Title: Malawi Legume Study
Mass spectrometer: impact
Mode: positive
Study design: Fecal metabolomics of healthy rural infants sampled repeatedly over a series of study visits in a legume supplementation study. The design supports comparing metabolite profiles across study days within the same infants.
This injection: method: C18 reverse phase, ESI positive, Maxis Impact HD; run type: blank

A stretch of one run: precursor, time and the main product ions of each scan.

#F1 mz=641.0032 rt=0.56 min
196.0274 18, 249.9163 11, 324.9195 12, 326.9493 14, 359.3556 17, 370.7825 13, 403.4034 17, 411.9771 13, 415.9775 9, 482.8653 11, 495.3910 17, 525.6012 13, 526.0062 14, 561.1577 20, 585.1935 14, 602.0245 37, 631.5037 13, 641.0045 100

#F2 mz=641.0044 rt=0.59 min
244.9204 15, 249.9661 11, 274.9337 13, 306.9729 11, 311.2110 14, 320.0096 13, 328.9910 12, 354.6791 16, 391.7875 11, 473.9633 11, 479.9788 15, 522.7722 16, 538.0139 11, 546.9273 11, 562.0001 12, 602.0280 43, 625.5707 18, 640.9967 100

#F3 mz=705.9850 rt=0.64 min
226.9290 6, 323.9529 4, 329.9611 6, 354.9361 5, 415.9501 6, 510.7860 4, 542.2095 5, 542.3721 4, 555.9694 4, 571.1351 4, 594.7656 4, 602.0142 8, 622.0342 7, 635.9681 5, 643.9561 6, 644.0134 100, 645.0061 13, 705.9882 30

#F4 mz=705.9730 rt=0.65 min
82.9427 5, 291.9909 5, 332.9397 5, 430.8387 7, 506.5464 5, 523.9401 4, 582.0049 7, 585.8110 5, 601.9595 5, 602.0128 12, 603.4321 5, 607.5087 5, 643.9295 6, 644.0120 100, 644.9633 5, 645.0141 17, 646.0043 5, 685.9669 8

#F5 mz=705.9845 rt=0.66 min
84.0784 5, 215.9143 5, 309.8838 6, 311.9488 9, 392.9247 5, 523.5430 6, 531.5607 6, 536.9658 5, 541.9956 5, 582.0229 5, 583.1317 6, 588.8501 5, 602.0139 12, 603.2502 5, 644.0089 100, 645.0243 15, 703.9814 6, 705.9860 13

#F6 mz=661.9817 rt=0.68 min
247.8732 6, 274.9307 8, 349.9601 6, 393.9754 7, 475.9885 9, 477.9861 20, 532.6608 6, 539.9346 6, 539.9868 8, 559.4347 6, 563.0632 8, 602.0336 8, 615.9707 7, 622.0326 100, 623.2218 6, 629.7278 9, 641.0201 6, 659.9799 28

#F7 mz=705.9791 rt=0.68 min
101.0369 12, 225.9635 7, 241.9411 10, 270.8153 8, 326.9438 12, 341.9785 8, 390.0622 16, 412.8947 8, 453.9945 10, 579.9473 7, 602.0187 24, 622.0458 12, 644.0100 100, 644.0705 9, 645.0126 9, 657.9868 10, 703.9791 13, 705.9771 34

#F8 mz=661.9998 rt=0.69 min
238.9331 7, 246.9232 10, 264.9268 6, 375.1686 7, 393.9742 9, 413.9774 8, 455.9942 10, 475.9965 20, 504.8790 7, 540.0001 9, 544.5155 7, 546.7181 7, 555.9094 8, 558.0127 10, 591.9409 8, 622.0254 100, 651.5236 7, 659.9935 36

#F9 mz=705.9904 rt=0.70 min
86.0936 9, 227.9254 8, 386.8981 11, 455.9882 7, 472.8856 6, 497.3674 6, 516.8851 7, 529.9451 7, 578.7737 12, 582.0334 7, 602.0279 7, 603.0195 8, 637.9786 6, 644.0065 100, 644.8592 9, 645.0105 18, 657.6379 8, 705.9849 43

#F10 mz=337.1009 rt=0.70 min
234.0428 68, 235.0242 82, 268.9101 93, 284.0766 61, 306.8843 68, 331.2195 100, 332.9857 64

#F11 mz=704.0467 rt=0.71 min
131.9568 5, 269.9320 4, 310.9423 6, 326.9292 5, 331.9560 5, 348.9704 4, 448.5498 4, 501.8038 6, 521.7623 5, 581.9863 4, 583.0100 4, 597.9828 4, 602.0328 4, 621.1414 4, 621.7140 4, 644.0100 100, 645.0167 33, 646.0153 6

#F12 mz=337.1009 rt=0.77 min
105.0376 5, 157.0020 8, 170.9969 8, 258.9996 8, 262.9676 7, 264.9086 9, 291.1537 5, 313.2138 7, 314.9287 9, 325.0231 8, 331.8892 7, 337.1035 100

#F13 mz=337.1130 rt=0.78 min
125.0587 47, 175.9892 53, 196.9995 78, 242.9332 100, 264.0085 67, 277.8386 67, 283.9376 89, 287.0215 67, 301.8723 86, 303.2477 72, 314.9983 72, 330.8819 64, 331.2135 72, 335.1937 56

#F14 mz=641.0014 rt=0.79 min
125.9922 34, 263.9458 12, 266.9921 18, 302.2117 18, 380.9059 12, 440.8664 11, 455.9885 19, 460.2787 11, 486.9949 13, 508.4621 13, 520.0258 15, 539.9913 15, 601.1883 17, 601.9726 12, 602.0175 72, 603.0330 21, 637.9895 16, 640.9949 100

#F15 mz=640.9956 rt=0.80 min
183.9153 12, 243.9368 16, 272.9387 12, 291.9409 12, 319.0073 24, 416.8629 14, 517.9944 19, 538.0111 17, 541.9083 12, 549.9584 12, 562.0148 16, 602.0336 55, 603.0451 17, 606.3711 20, 622.0012 13, 631.3781 17, 633.8621 19, 640.9937 100

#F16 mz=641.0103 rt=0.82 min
81.9635 29, 185.9561 34, 208.9636 32, 272.9304 28, 292.9846 34, 332.0129 27, 332.9379 32, 362.9939 32, 435.9714 25, 473.1262 29, 512.9324 28, 516.8020 28, 517.9955 61, 591.0258 34, 600.2047 29, 602.0188 100, 617.9754 56, 641.0045 95

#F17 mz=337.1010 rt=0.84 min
165.0201 63, 212.8230 57, 215.7734 46, 225.8952 57, 245.9043 69, 294.3161 77, 307.0927 51, 318.8333 77, 326.0602 100, 330.9232 49, 331.2133 63, 334.4021 100

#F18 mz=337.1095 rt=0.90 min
85.9318 7, 112.9891 7, 140.0739 7, 148.9355 6, 226.0726 10, 250.9472 7, 279.0358 6, 285.1874 7, 317.0137 7, 335.2986 9, 337.1045 100

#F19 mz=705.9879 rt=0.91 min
84.9630 12, 364.8722 9, 373.9692 6, 379.9320 7, 393.9702 7, 398.0327 9, 455.9661 7, 475.9450 10, 582.3134 7, 602.0276 15, 603.0258 13, 636.8021 6, 644.0099 100, 645.0107 16, 646.0121 6, 674.1993 6, 685.0241 6, 705.9812 29

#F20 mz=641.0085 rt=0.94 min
135.0031 15, 200.9701 24, 227.9664 19, 314.2238 24, 451.0211 19, 455.8929 20, 480.3384 22, 518.0070 16, 542.8770 22, 553.4142 16, 559.5466 16, 562.0127 24, 566.0615 26, 582.0222 41, 602.0235 54, 603.0192 33, 619.0435 18, 641.0096 100

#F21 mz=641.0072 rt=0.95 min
279.8831 18, 299.0032 19, 333.9432 16, 352.9488 19, 395.9777 17, 416.0376 16, 455.3427 15, 518.0034 25, 540.0042 18, 560.9028 15, 582.0123 17, 589.8777 17, 601.9534 14, 602.0289 100, 603.0384 24, 610.4699 17, 622.0407 18, 641.0046 54

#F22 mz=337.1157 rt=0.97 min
160.9244 48, 165.0009 38, 227.0930 42, 236.0433 66, 278.9683 42, 282.8813 32, 288.9659 52, 303.7322 100, 310.9067 34, 321.1909 70

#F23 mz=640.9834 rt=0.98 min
206.9436 25, 230.9909 29, 267.9243 28, 301.9586 27, 317.2083 26, 344.9097 28, 427.9346 23, 488.7173 24, 518.0051 46, 546.6786 23, 560.8609 23, 562.0193 59, 565.6700 35, 569.7449 27, 601.9258 46, 602.0256 100, 604.0156 29, 637.8628 31

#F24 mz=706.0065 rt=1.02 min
266.9313 7, 316.9448 5, 332.8389 9, 355.9809 13, 361.2656 9, 374.9446 7, 412.8620 6, 426.8475 7, 453.9993 8, 468.7093 6, 522.2075 6, 582.0331 9, 602.0190 9, 622.0300 13, 643.9266 11, 644.0131 100, 645.0119 18, 664.6673 8

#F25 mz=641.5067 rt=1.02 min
212.9130 12, 254.9284 12, 263.9508 10, 291.9341 10, 308.9924 13, 318.0088 17, 396.9658 10, 435.9733 16, 457.8992 10, 526.3292 11, 529.1351 12, 540.0144 17, 562.0116 19, 567.2609 12, 595.9778 10, 602.0237 100, 637.9766 14, 641.5090 40

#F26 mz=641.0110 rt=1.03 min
188.9673 25, 199.0685 31, 269.9935 19, 290.9225 18, 296.8440 20, 431.7718 22, 437.8611 20, 457.9873 19, 540.0447 26, 541.9995 29, 544.8425 25, 568.7983 22, 580.8217 19, 602.0276 46, 603.0345 27, 612.7806 31, 617.9720 20, 641.0026 100

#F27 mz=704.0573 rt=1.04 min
254.8792 5, 354.0217 4, 395.0224 5, 401.4232 5, 444.9944 6, 470.9289 4, 540.0131 7, 562.0132 6, 582.0239 12, 599.8651 4, 602.0140 16, 623.0442 6, 626.9182 5, 644.0108 100, 644.9611 5, 645.0249 10, 678.5247 4, 682.7156 6

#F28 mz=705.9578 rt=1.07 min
84.9119 6, 203.0150 5, 226.9498 6, 232.9236 5, 243.9425 6, 317.1817 5, 355.9556 5, 515.9758 6, 540.0176 5, 567.8228 6, 602.0175 19, 603.0231 5, 603.7151 5, 607.7203 5, 609.8126 6, 644.0129 100, 645.0192 16, 665.9839 5

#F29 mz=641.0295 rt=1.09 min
83.0186 20, 227.9696 33, 269.9435 33, 290.9043 27, 393.9648 20, 435.9915 19, 511.9713 32, 539.9983 20, 541.6051 21, 541.9994 35, 562.9434 23, 577.8935 20, 582.0247 42, 582.5468 30, 601.9627 21, 602.0217 100, 637.2626 25, 637.9733 37

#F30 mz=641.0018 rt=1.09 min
217.9187 13, 268.9948 12, 328.2212 23, 338.9788 12, 381.9623 18, 474.9513 17, 476.9776 11, 481.1202 12, 519.9804 15, 521.9921 19, 559.9404 15, 569.2480 12, 582.0118 21, 601.9540 11, 602.0280 48, 617.9736 13, 622.0190 11, 641.0099 100
